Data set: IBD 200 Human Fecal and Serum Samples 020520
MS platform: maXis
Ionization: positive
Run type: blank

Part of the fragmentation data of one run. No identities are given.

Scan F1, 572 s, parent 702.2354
223.063,65
224.062,18
281.051,14
286.013,19
297.082,24
299.063,23
341.020,22
355.071,100
356.074,56
357.067,26
359.027,24
371.101,37
372.103,12
429.089,34

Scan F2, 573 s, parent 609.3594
121.061,54
123.040,54
206.902,59
221.031,46
301.002,50
310.315,53
551.637,47
607.322,100
607.598,47

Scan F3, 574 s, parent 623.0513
331.949,6
333.950,5
351.959,7
353.949,5
393.971,20
413.977,7
415.970,8
455.988,18
475.994,10
477.990,38
478.987,7
540.007,100
541.011,10
558.015,31

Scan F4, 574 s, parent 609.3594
179.065,41
293.174,38
355.075,42
606.418,48
607.324,100

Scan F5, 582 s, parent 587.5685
80.947,76
177.129,100
235.096,68
242.862,55
277.136,68
526.307,65
560.808,79

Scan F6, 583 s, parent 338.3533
69.070,73
79.054,32
81.070,42
83.086,100
93.070,49
95.086,74
97.065,39
97.101,64
100.076,34
107.085,45
109.101,34
111.081,40
121.102,54
135.117,44

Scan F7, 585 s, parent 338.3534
69.070,100
79.054,26
81.069,56
83.086,78
93.069,37
95.086,58
97.065,32
97.102,63
100.076,44
107.086,50
111.080,33
114.092,35
121.101,44
135.118,40

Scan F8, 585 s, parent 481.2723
80.948,63
123.042,85
237.117,68
309.165,48
331.187,64
479.240,100
479.327,69

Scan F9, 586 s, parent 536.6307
73.046,21
184.980,24
197.079,21
250.182,20
253.043,46
256.264,22
281.293,30
282.279,100
299.311,19
307.104,23
309.110,67
310.112,43
365.167,59
499.277,84

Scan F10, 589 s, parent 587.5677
80.949,100
251.122,98
335.212,62
475.305,57

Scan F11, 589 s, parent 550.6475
123.042,94
138.063,81
209.081,94
238.111,69
298.342,100
299.347,68
323.146,95
511.415,70

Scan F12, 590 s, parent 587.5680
80.948,93
177.129,78
184.893,89
207.107,89
279.121,80
360.315,73
381.009,70
525.290,70
558.004,100
572.159,94
585.293,87
585.488,69
